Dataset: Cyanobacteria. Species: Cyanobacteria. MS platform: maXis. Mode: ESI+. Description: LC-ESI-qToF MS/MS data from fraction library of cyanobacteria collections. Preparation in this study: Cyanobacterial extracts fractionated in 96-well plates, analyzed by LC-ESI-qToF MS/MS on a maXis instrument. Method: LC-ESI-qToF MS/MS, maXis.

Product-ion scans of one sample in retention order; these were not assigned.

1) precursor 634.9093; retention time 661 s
mz_values = np.array([226.952, 362.927, 430.914, 158.964, 254.174, 498.899, 504.373, 294.938, 547.360, 227.952, 363.931, 152.077, 55.951, 352.907, 369.149, 296.928, 70.915, 460.269, 230.986, 284.316, 566.889, 156.983, 344.258, 401.811, 432.924, 536.558, 228.158, 550.680, 90.977, 110.034, 532.522, 366.294, 462.269, 497.352, 431.027, 537.558])
intensity_values = np.array([100, 61, 56, 54, 24, 16, 15, 12, 11, 11, 10, 10, 9, 8, 8, 8, 8, 8, 8, 7, 7, 7, 7, 7, 7, 7, 7, 7, 6, 6, 6, 6, 6, 6, 6, 6])

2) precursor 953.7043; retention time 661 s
mz_values = np.array([226.953, 158.962, 950.808, 522.601, 945.887, 275.967, 430.921, 551.796, 216.927, 186.121, 639.313, 886.376, 252.135, 389.254, 409.216, 524.813, 867.783, 440.156, 949.707, 799.845, 881.761, 306.886, 647.870, 227.203, 363.251, 498.918, 577.719, 720.858, 746.889, 227.957, 271.152, 369.788, 888.789, 455.313, 679.445, 932.897])
intensity_values = np.array([100, 73, 43, 41, 40, 39, 37, 35, 33, 32, 32, 32, 31, 31, 31, 31, 30, 29, 29, 28, 28, 28, 28, 27, 27, 27, 27, 27, 27, 26, 26, 26, 26, 26, 26, 26])

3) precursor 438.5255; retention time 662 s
mz_values = np.array([371.161, 216.920, 413.481, 425.081, 367.433, 187.227, 269.705, 357.147, 337.227, 275.104, 315.156, 239.042, 436.348, 158.965, 285.296, 318.376, 371.235, 242.288, 157.082, 184.890, 252.951, 258.920, 301.184, 389.839])
intensity_values = np.array([100, 71, 71, 69, 68, 66, 62, 62, 58, 56, 56, 55, 53, 52, 51, 51, 49, 47, 45, 45, 45, 45, 45, 45])

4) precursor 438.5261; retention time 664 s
mz_values = np.array([371.164, 418.270, 107.967, 427.288, 436.364, 213.106, 232.901, 372.172, 406.209, 317.145, 389.203, 418.299, 336.004, 384.112, 436.447, 411.776, 58.893, 221.116, 270.978, 301.171, 399.194, 242.284])
intensity_values = np.array([100, 38, 33, 32, 31, 30, 30, 30, 30, 29, 29, 27, 26, 25, 25, 24, 23, 23, 23, 23, 23, 21])

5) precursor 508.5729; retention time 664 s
mz_values = np.array([508.579, 256.263, 284.295, 306.885, 270.312, 372.162, 227.134, 439.154, 475.831, 257.267, 465.174, 370.396, 368.289, 158.961, 371.168, 474.880, 243.248, 478.530, 494.564, 153.127, 156.074, 257.299, 285.821, 505.890, 316.812, 463.369, 413.255, 465.891, 489.805, 505.273, 323.867])
intensity_values = np.array([100, 10, 7, 6, 5, 5, 5, 4, 4, 4, 4, 4, 4, 4, 3, 3, 3, 3, 3, 3, 3, 3, 3, 3, 3, 3, 3, 3, 3, 3, 3])

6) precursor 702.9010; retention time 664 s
mz_values = np.array([226.952, 430.913, 158.964, 566.892, 669.461, 362.926, 498.898, 289.098, 401.220, 634.870, 670.478, 431.915, 345.165, 294.943, 217.064, 607.380, 700.444, 669.945, 670.000, 321.062, 244.120, 566.940, 251.128, 699.998, 268.113, 376.364, 666.452, 158.921, 363.934, 699.471, 700.619, 355.281, 381.135, 459.837, 228.961, 339.314])
intensity_values = np.array([100, 60, 50, 22, 22, 18, 14, 11, 11, 10, 10, 9, 9, 9, 8, 7, 7, 7, 7, 7, 6, 6, 6, 6, 6, 6, 6, 6, 6, 6, 6, 6, 6, 6, 5, 5])

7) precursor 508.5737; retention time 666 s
mz_values = np.array([256.267, 371.163, 284.296, 466.313, 439.147, 406.905, 285.314, 490.543, 257.312, 466.158, 200.872, 102.092, 492.559, 445.751, 506.556, 228.227, 267.267, 97.102, 292.164, 320.860, 469.330, 505.309, 505.524, 226.957, 420.835, 227.122, 257.267, 270.303, 440.177, 460.295, 505.376, 235.143, 256.299, 258.303, 506.271, 254.292])
intensity_values = np.array([100, 57, 40, 33, 32, 32, 31, 30, 29, 29, 29, 28, 28, 28, 28, 27, 27, 27, 27, 26, 26, 26, 26, 25, 25, 24, 24, 24, 24, 24, 24, 24, 24, 24, 24, 23])

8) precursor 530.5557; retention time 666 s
mz_values = np.array([226.950, 158.962, 326.955, 528.393, 398.349, 243.096, 302.295, 490.387, 497.822, 465.265, 362.928, 527.337, 270.131, 289.138, 352.358, 352.784, 366.371, 528.548, 268.309, 396.369])
intensity_values = np.array([100, 51, 26, 26, 24, 23, 23, 21, 21, 21, 20, 20, 19, 19, 19, 19, 19, 19, 18, 18])

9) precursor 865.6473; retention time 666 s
mz_values = np.array([226.950, 728.811, 362.920, 388.848, 430.908, 702.864, 320.859, 566.893, 592.815, 498.909, 853.431, 421.186, 252.879, 546.346, 294.943, 618.762, 731.750, 764.481, 657.157, 660.810, 728.884, 86.908, 107.967, 357.144, 800.684, 256.289, 358.141, 240.975, 285.923, 525.949, 699.283, 662.795, 830.260, 863.668, 158.964, 274.923])
intensity_values = np.array([100, 77, 59, 56, 47, 47, 46, 46, 46, 42, 40, 35, 34, 33, 31, 31, 31, 30, 30, 30, 30, 29, 29, 29, 28, 27, 27, 26, 26, 26, 26, 26, 26, 26, 25, 25])

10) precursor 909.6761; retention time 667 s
mz_values = np.array([226.951, 362.928, 770.854, 702.868, 634.876, 498.899, 430.914, 905.676, 158.962, 608.890, 227.204, 294.948, 499.906, 704.874, 513.811, 838.847, 567.918, 676.870, 704.612, 771.857, 906.681, 566.887, 263.122, 218.920, 895.897, 259.214, 324.258, 566.239, 640.918, 283.002, 312.295, 755.811, 242.915, 265.960, 363.922, 472.918])
intensity_values = np.array([100, 33, 27, 23, 23, 19, 18, 13, 12, 12, 11, 11, 11, 10, 10, 9, 9, 9, 8, 8, 8, 8, 7, 7, 7, 7, 6, 6, 6, 6, 6, 6, 6, 6, 6, 6])

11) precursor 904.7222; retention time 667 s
mz_values = np.array([226.952, 362.928, 227.200, 702.865, 634.875, 498.896, 770.848, 294.935, 566.883, 291.236, 158.963, 838.821, 430.916, 241.176, 368.338, 851.830, 465.360, 823.503, 397.463, 837.585, 488.867, 806.662, 106.952, 472.895, 568.913, 703.931, 640.837, 902.614, 242.928, 564.952, 784.359, 903.142, 207.133, 228.946, 581.205, 838.879])
intensity_values = np.array([100, 55, 31, 25, 24, 19, 18, 17, 16, 15, 14, 13, 12, 11, 11, 11, 11, 11, 10, 10, 10, 10, 10, 10, 10, 10, 9, 9, 9, 9, 9, 9, 9, 9, 9, 9])

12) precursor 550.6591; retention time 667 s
mz_values = np.array([497.281, 508.544, 498.280, 548.608, 499.287, 441.208, 506.575, 509.549, 352.918, 414.271, 217.110, 298.341, 226.948, 363.170, 99.114, 202.109, 228.290, 548.343, 235.074, 475.294, 516.274, 216.923, 257.270, 284.293, 362.927, 547.550, 152.065, 476.308, 382.180, 256.961, 442.218, 548.431, 200.097, 385.150, 501.023, 546.368])
intensity_values = np.array([100, 28, 26, 13, 12, 11, 11, 11, 10, 9, 9, 9, 8, 8, 8, 8, 7, 7, 7, 7, 7, 7, 7, 7, 7, 7, 6, 6, 6, 6, 6, 6, 6, 6, 6, 6])

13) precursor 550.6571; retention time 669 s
mz_values = np.array([497.277, 498.281, 508.541, 509.546, 442.229, 548.653, 385.155, 498.328, 461.040, 482.265, 493.342, 312.329, 475.302, 489.411, 548.849, 185.887, 226.951, 256.268, 476.303, 548.338, 548.598, 226.253, 280.853, 464.514, 268.310, 441.327, 284.299, 419.283, 511.557, 158.967, 322.307, 389.182, 235.049, 509.615, 184.120, 381.192])
intensity_values = np.array([100, 28, 25, 10, 8, 7, 7, 7, 6, 6, 6, 6, 6, 6, 6, 6, 6, 6, 5, 5, 5, 5, 5, 5, 5, 5, 5, 5, 5, 5, 5, 5, 4, 4, 4, 4])

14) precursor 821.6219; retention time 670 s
mz_values = np.array([226.953, 362.943, 158.962, 447.907, 430.910, 536.571, 175.963, 537.594, 495.425, 592.445, 671.850, 363.849, 786.053, 810.514, 228.199, 379.911, 480.891, 785.327, 447.978, 762.536, 498.900, 514.857, 317.197, 723.765, 786.839, 388.842, 539.259, 690.813, 736.513, 355.145, 362.919, 413.157, 538.559, 819.553])
intensity_values = np.array([100, 47, 46, 45, 42, 41, 37, 32, 31, 30, 30, 29, 27, 27, 27, 27, 27, 27, 26, 26, 25, 25, 25, 25, 25, 24, 24, 24, 24, 23, 23, 23, 23, 17])

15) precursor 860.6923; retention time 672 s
mz_values = np.array([227.201, 226.950, 158.965, 228.202, 320.861, 251.049, 115.120, 229.117, 388.852, 457.365, 315.945, 362.925, 491.289, 599.231, 289.906, 572.701, 354.901, 830.607, 231.058, 725.113, 128.984, 135.024, 190.122, 312.987, 330.251, 350.186, 554.931, 603.467, 268.937, 291.222, 303.894, 352.805, 363.929, 379.915, 243.945, 540.268])
intensity_values = np.array([100, 93, 43, 41, 35, 31, 28, 27, 27, 26, 25, 25, 24, 24, 23, 23, 22, 22, 22, 22, 21, 21, 21, 21, 21, 21, 21, 21, 21, 21, 21, 21, 21, 20, 20, 20])

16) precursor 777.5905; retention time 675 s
mz_values = np.array([774.354, 775.367, 775.877, 774.880, 773.361, 226.955, 474.073, 217.104, 473.076, 498.920, 369.205, 197.974, 306.895, 335.179, 439.143, 472.904, 475.113, 522.569, 707.470, 441.244, 294.211, 360.954, 641.017, 651.885, 710.404, 613.405, 175.030, 557.873, 227.965, 269.198, 275.242, 417.012, 576.134, 634.890, 707.619, 247.120])
intensity_values = np.array([100, 59, 53, 46, 43, 37, 36, 29, 29, 28, 26, 25, 24, 24, 24, 24, 24, 24, 23, 22, 22, 22, 22, 22, 22, 21, 21, 21, 20, 20, 20, 20, 20, 20, 20, 20])

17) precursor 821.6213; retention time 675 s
mz_values = np.array([226.950, 685.447, 121.063, 362.932, 537.569, 817.630, 515.873, 162.934, 536.578, 731.854, 520.966, 216.931, 447.894, 149.095, 778.810, 227.974, 146.119, 528.963, 818.620, 719.317, 763.036, 269.240, 279.977, 352.876, 498.904, 524.829, 717.797, 784.067, 228.214, 320.858, 456.820, 593.806, 709.380, 759.429, 818.570, 819.566])
intensity_values = np.array([100, 22, 21, 21, 19, 18, 16, 15, 15, 15, 14, 14, 14, 14, 14, 13, 13, 13, 12, 12, 12, 11, 11, 11, 11, 11, 11, 11, 11, 11, 11, 11, 11, 11, 11, 11])

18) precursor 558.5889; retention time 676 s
mz_values = np.array([226.950, 555.850, 555.341, 525.860, 284.919, 293.133, 284.815, 359.142, 478.198, 473.752, 555.386, 432.928, 473.826, 449.357, 422.905, 319.151, 522.757, 158.967, 171.062, 268.963, 503.332, 517.524, 527.357, 216.925, 287.903, 556.529, 524.369, 347.169, 393.212, 403.235, 510.545, 493.134, 383.012, 556.357, 516.496, 391.201])
intensity_values = np.array([100, 68, 65, 52, 48, 47, 44, 40, 38, 37, 37, 36, 36, 34, 34, 33, 33, 32, 32, 32, 32, 32, 32, 31, 31, 31, 30, 30, 29, 29, 29, 28, 27, 27, 27, 26])

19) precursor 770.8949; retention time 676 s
mz_values = np.array([226.950, 430.912, 634.867, 498.899, 566.888, 158.962, 473.079, 362.926, 345.164, 702.862, 474.081, 91.061, 146.090, 294.939, 189.168, 289.094, 500.912, 147.110, 294.887, 363.928, 550.122, 312.034, 369.878, 239.091, 291.239, 344.017, 215.089, 227.202, 431.699, 635.867, 739.421, 295.930, 524.831, 249.079, 767.547, 322.861])
intensity_values = np.array([100, 39, 29, 25, 23, 22, 17, 14, 12, 11, 9, 9, 8, 8, 7, 7, 7, 7, 7, 7, 7, 7, 7, 6, 6, 6, 6, 6, 6, 6, 6, 6, 6, 6, 6, 6])

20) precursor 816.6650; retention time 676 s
mz_values = np.array([227.200, 430.907, 226.953, 362.924, 814.576, 243.943, 703.886, 710.379, 135.003, 291.232, 116.089, 149.098, 228.207, 219.208, 229.207, 135.081, 270.979, 247.205, 388.864, 456.841, 540.286, 227.959, 431.918, 774.501, 158.958, 522.592, 735.460, 371.165, 385.755, 438.506, 289.221, 336.160, 589.812, 711.106, 108.970, 228.951])
intensity_values = np.array([100, 76, 68, 46, 42, 41, 34, 33, 28, 28, 28, 27, 26, 26, 26, 25, 25, 25, 25, 24, 24, 23, 23, 23, 23, 23, 23, 22, 22, 22, 22, 22, 22, 22, 21, 21])

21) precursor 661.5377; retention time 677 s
mz_values = np.array([226.952, 252.874, 659.567, 214.158, 536.392, 362.928, 507.332, 158.965, 298.912, 282.312, 355.898, 150.125, 658.376, 186.090, 524.827, 359.926, 508.119, 659.813, 525.813, 550.812, 257.001, 320.862, 294.939, 321.856, 618.753, 631.584, 659.465, 130.152, 268.966, 325.329, 456.847, 430.909, 253.868])
intensity_values = np.array([100, 67, 57, 56, 48, 46, 45, 44, 39, 37, 37, 35, 35, 34, 34, 33, 33, 33, 33, 33, 32, 31, 30, 30, 30, 30, 30, 28, 28, 28, 28, 28, 26])

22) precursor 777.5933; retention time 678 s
mz_values = np.array([774.358, 775.883, 226.950, 773.344, 774.886, 362.932, 775.365, 472.905, 431.918, 158.963, 711.099, 773.382, 430.915, 474.073, 773.601, 349.140, 520.447, 512.691, 272.702, 509.205, 340.974, 352.800, 508.150, 291.225, 418.025, 473.087, 227.199, 494.592, 658.495, 750.767, 495.522, 641.144, 130.854, 189.162])
intensity_values = np.array([100, 97, 72, 56, 43, 38, 38, 37, 31, 28, 28, 27, 26, 26, 26, 25, 23, 22, 22, 21, 21, 21, 21, 20, 20, 20, 19, 19, 19, 19, 18, 18, 18, 18])

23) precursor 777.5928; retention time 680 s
mz_values = np.array([226.946, 775.872, 774.354, 158.966, 773.591, 608.875, 774.875, 775.359, 774.023, 371.161, 90.976, 775.092, 234.893, 133.994, 557.369, 265.151, 340.971, 425.132, 773.420, 372.849, 520.429, 734.364, 641.827, 185.897, 220.961, 287.083, 132.987, 388.844, 439.143, 505.852, 542.108, 739.019, 277.166, 323.261, 430.908, 634.899])
intensity_values = np.array([100, 89, 62, 56, 44, 39, 39, 37, 36, 34, 32, 32, 31, 30, 30, 29, 29, 29, 29, 28, 28, 28, 28, 27, 27, 27, 27, 27, 27, 27, 27, 27, 26, 26, 26, 26])

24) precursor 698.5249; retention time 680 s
mz_values = np.array([226.950, 430.912, 362.926, 311.290, 566.887, 696.004, 158.963, 199.103, 355.797, 147.820, 690.780, 664.944, 211.152, 488.798, 611.414, 374.037, 530.519, 558.871, 331.046, 428.764, 423.862, 499.898, 697.007, 696.529, 352.894, 520.406, 501.145, 359.149, 613.882, 635.375, 432.923, 523.457, 76.969, 357.145, 695.631])
intensity_values = np.array([100, 57, 34, 25, 23, 17, 16, 12, 11, 11, 11, 10, 10, 10, 10, 10, 9, 9, 9, 9, 9, 9, 9, 8, 8, 8, 8, 8, 8, 8, 8, 7, 7, 7, 7])

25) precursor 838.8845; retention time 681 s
mz_values = np.array([226.949, 702.863, 362.922, 566.888, 634.868, 158.962, 430.910, 770.846, 294.932, 498.904, 551.493, 585.443, 90.981, 567.915, 334.196, 363.932, 295.929, 301.171, 639.303, 99.060, 336.933, 385.191, 521.429, 228.129, 756.540, 404.898, 341.264, 751.726, 429.988, 575.135, 801.328, 254.068, 307.211, 450.250, 704.627, 227.950])
intensity_values = np.array([100, 35, 29, 29, 27, 20, 19, 15, 14, 12, 11, 9, 8, 8, 8, 8, 8, 8, 8, 7, 7, 7, 7, 7, 7, 7, 7, 7, 7, 7, 6, 6, 6, 6, 6, 6])

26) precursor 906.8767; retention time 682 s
mz_values = np.array([226.951, 634.877, 158.962, 362.928, 430.908, 770.851, 363.927, 702.865, 432.914, 703.860, 488.877, 399.200, 566.890, 431.917, 247.200, 613.234, 581.214, 498.892, 132.004, 503.245, 405.947, 228.951, 255.062, 355.196, 298.268, 311.299, 411.116, 234.896, 243.944, 838.835, 402.379, 404.978, 335.660, 263.114, 337.803, 494.503])
intensity_values = np.array([100, 53, 36, 27, 25, 20, 17, 17, 16, 15, 14, 14, 13, 13, 12, 12, 12, 12, 11, 11, 10, 10, 10, 10, 9, 9, 9, 9, 9, 9, 9, 9, 9, 8, 8, 8])

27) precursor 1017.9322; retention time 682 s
mz_values = np.array([520.430, 521.436, 226.950, 522.586, 522.433, 362.934, 523.593, 508.540, 509.543, 298.266, 270.241, 515.881, 920.303, 430.910, 248.143, 1014.766, 239.287, 766.644, 947.693, 706.405, 884.901, 414.962, 255.281, 234.991, 271.245, 523.415, 227.958, 369.124, 447.901, 493.486, 722.435, 851.813, 641.464, 950.654, 158.967, 484.312])
intensity_values = np.array([100, 38, 29, 20, 17, 15, 15, 15, 11, 9, 9, 8, 8, 8, 7, 7, 7, 7, 7, 7, 7, 6, 6, 6, 6, 6, 6, 6, 6, 6, 6, 6, 6, 6, 6, 6])

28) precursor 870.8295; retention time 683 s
mz_values = np.array([226.951, 362.923, 866.597, 566.882, 430.914, 634.884, 868.618, 702.870, 867.601, 830.288, 831.292, 351.739, 430.781, 702.801, 158.962, 353.271, 596.893, 638.982, 216.925, 244.934, 585.475, 833.279, 84.946, 327.230, 460.804, 111.126, 348.853, 227.953, 287.143, 448.074, 474.891, 758.298, 200.944, 219.028, 563.351, 139.039])
intensity_values = np.array([100, 27, 23, 20, 19, 18, 17, 16, 16, 13, 13, 12, 11, 11, 11, 11, 10, 10, 10, 10, 10, 10, 9, 9, 9, 9, 9, 9, 9, 9, 9, 9, 9, 9, 9, 8])

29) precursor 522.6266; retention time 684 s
mz_values = np.array([520.432, 298.273, 270.241, 354.335, 271.245, 299.277, 214.179, 520.579, 242.210, 270.315, 355.336, 300.280, 320.858, 326.299])
intensity_values = np.array([100, 17, 17, 9, 7, 5, 4, 4, 3, 3, 3, 2, 2, 2])

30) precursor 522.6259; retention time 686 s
mz_values = np.array([520.435, 298.274, 270.242, 214.179, 271.247, 520.586, 270.315, 354.336, 215.184, 326.307, 226.948, 299.277])
intensity_values = np.array([100, 13, 11, 7, 5, 4, 3, 3, 3, 2, 2, 2])

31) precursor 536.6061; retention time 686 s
mz_values = np.array([284.293, 492.557, 534.558, 144.929, 285.303, 493.581, 533.363, 138.135, 270.320, 459.253, 533.849, 265.233, 73.055, 413.724, 439.729, 362.931, 330.841, 252.872, 398.959, 420.797, 493.546, 200.950, 282.301, 336.929, 340.354, 471.787, 284.334, 533.319, 533.596, 534.589, 130.132, 158.964, 534.829, 128.954, 280.307, 336.807])
intensity_values = np.array([100, 58, 48, 33, 33, 31, 29, 28, 28, 27, 27, 26, 26, 25, 25, 25, 24, 23, 23, 23, 23, 23, 23, 23, 23, 23, 22, 22, 21, 21, 20, 20, 20, 19, 19, 19])

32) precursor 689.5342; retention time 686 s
mz_values = np.array([686.439, 685.446, 686.814, 507.901, 685.400, 243.170, 173.150, 185.137, 445.359, 237.117, 268.964, 272.145, 351.178, 369.833, 486.911, 559.431, 687.437, 687.534, 153.050, 228.958, 420.882, 507.502, 489.390, 657.415, 686.978, 442.299, 443.304, 560.378, 179.143, 216.924, 469.319, 524.798, 340.215, 403.915, 521.199, 625.879])
intensity_values = np.array([100, 82, 64, 62, 60, 58, 57, 57, 57, 55, 55, 54, 54, 52, 51, 51, 51, 51, 49, 49, 49, 49, 48, 48, 48, 46, 46, 46, 45, 45, 45, 45, 44, 44, 44, 44])

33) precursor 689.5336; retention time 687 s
mz_values = np.array([226.951, 556.851, 362.924, 686.443, 685.429, 200.956, 173.159, 488.767, 430.911, 185.131, 231.201, 158.961, 681.230, 214.151, 115.109, 686.616, 216.926, 398.892, 629.854, 687.432, 117.090, 301.212, 588.646, 566.895, 381.267, 512.221, 144.999, 252.872, 272.193, 505.268, 363.941, 403.496, 684.980, 686.147, 686.752, 687.508])
intensity_values = np.array([100, 56, 54, 54, 53, 41, 34, 33, 33, 32, 32, 31, 30, 29, 29, 29, 28, 28, 28, 28, 28, 28, 27, 27, 26, 26, 25, 25, 25, 25, 24, 24, 24, 24, 24, 24])

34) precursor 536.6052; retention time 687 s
mz_values = np.array([284.296, 533.829, 533.359, 471.794, 492.550, 475.401, 210.113, 256.305, 169.002, 242.941, 200.945, 495.555, 534.445, 336.928, 336.807, 268.204, 286.302, 502.918, 270.320, 437.180, 530.925, 102.092, 282.315, 430.915, 137.115, 312.323, 493.560, 169.883, 471.335, 226.955, 489.805, 493.126, 381.166, 244.267, 423.279, 532.866])
intensity_values = np.array([100, 58, 47, 44, 41, 40, 39, 38, 37, 37, 36, 35, 35, 35, 34, 33, 29, 29, 29, 29, 29, 28, 28, 28, 27, 27, 27, 27, 27, 26, 26, 26, 25, 25, 25, 25])

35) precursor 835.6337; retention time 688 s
mz_values = np.array([226.953, 362.924, 566.891, 158.967, 430.919, 498.896, 228.955, 634.879, 798.326, 635.892, 660.834, 702.867, 228.212, 823.330, 410.251, 162.057, 324.333, 430.837, 464.904, 561.443, 227.956, 770.848, 285.142, 694.885, 755.576, 294.939, 307.175, 593.794, 226.744, 425.066, 431.060, 568.887, 595.997, 828.798, 369.168, 388.862])
intensity_values = np.array([100, 46, 34, 25, 22, 18, 16, 14, 14, 10, 9, 9, 9, 8, 8, 7, 7, 7, 7, 7, 7, 7, 7, 7, 7, 7, 7, 7, 7, 7, 7, 7, 6, 6, 6, 6])

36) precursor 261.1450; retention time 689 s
mz_values = np.array([258.280, 177.135, 206.060, 188.980, 259.083, 259.125, 178.988, 108.976, 259.154, 240.879, 180.992, 259.022, 259.283, 222.973])
intensity_values = np.array([100, 81, 70, 65, 64, 64, 62, 59, 59, 57, 55, 55, 52, 51])

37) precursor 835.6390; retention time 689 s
mz_values = np.array([226.952, 430.914, 566.889, 362.925, 702.863, 158.965, 634.874, 498.899, 291.199, 770.859, 365.955, 567.896, 704.026, 527.857, 386.241, 764.518, 472.979, 703.855, 623.273, 189.086, 496.304, 560.779, 798.308, 463.879, 494.263, 584.895, 799.732, 488.031, 697.089, 698.530, 793.643, 354.872, 498.981, 172.029, 352.899, 420.887])
intensity_values = np.array([100, 24, 23, 18, 16, 13, 13, 9, 7, 7, 7, 7, 6, 6, 5, 5, 5, 5, 5, 5, 5, 5, 5, 5, 5, 5, 5, 5, 5, 5, 5, 5, 5, 4, 4, 4])

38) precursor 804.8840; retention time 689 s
mz_values = np.array([226.950, 498.900, 362.925, 634.871, 430.918, 566.887, 146.116, 226.988, 802.710, 499.908, 92.982, 242.923, 243.950, 294.931, 801.071, 509.558, 603.932, 770.847, 232.149, 502.891, 417.310, 158.963, 367.034, 522.552, 570.922, 768.132, 295.934, 90.976, 409.155, 609.898, 673.875, 464.903, 607.159, 642.163, 711.358, 636.870])
intensity_values = np.array([100, 41, 40, 29, 23, 23, 20, 16, 14, 14, 12, 11, 11, 11, 11, 10, 10, 10, 10, 10, 9, 9, 9, 9, 9, 9, 8, 8, 8, 8, 8, 8, 8, 8, 8, 7])

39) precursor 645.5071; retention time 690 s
mz_values = np.array([362.925, 519.332, 298.287, 158.969, 294.942, 611.952, 642.913, 149.025, 513.242, 643.380, 614.426, 507.143, 642.409, 446.878, 643.120, 200.956, 226.950, 583.879, 614.389, 643.532, 439.152, 508.142, 216.919, 643.897, 284.809, 544.549, 445.300, 252.870, 373.173, 498.891, 578.989, 634.865, 588.364, 371.166, 530.509])
intensity_values = np.array([100, 60, 54, 51, 51, 50, 50, 47, 46, 45, 44, 43, 43, 41, 41, 40, 40, 40, 40, 40, 39, 39, 38, 38, 37, 37, 36, 35, 35, 35, 35, 35, 34, 31, 29])

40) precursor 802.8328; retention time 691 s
mz_values = np.array([226.951, 362.921, 498.897, 158.962, 430.918, 294.935, 431.923, 167.010, 295.212, 271.072, 272.200, 305.174, 208.139, 158.993, 459.934, 634.877, 754.863, 352.838, 465.215, 501.031, 748.246, 301.170, 601.195, 712.476, 734.808, 741.680, 236.966, 328.982, 497.944, 515.896, 242.924, 663.822, 800.669, 522.587, 702.872, 799.665])
intensity_values = np.array([100, 48, 45, 24, 15, 13, 12, 10, 10, 9, 9, 9, 9, 9, 9, 9, 8, 8, 8, 8, 8, 8, 8, 8, 8, 8, 8, 7, 7, 7, 7, 7, 7, 7, 7, 6])
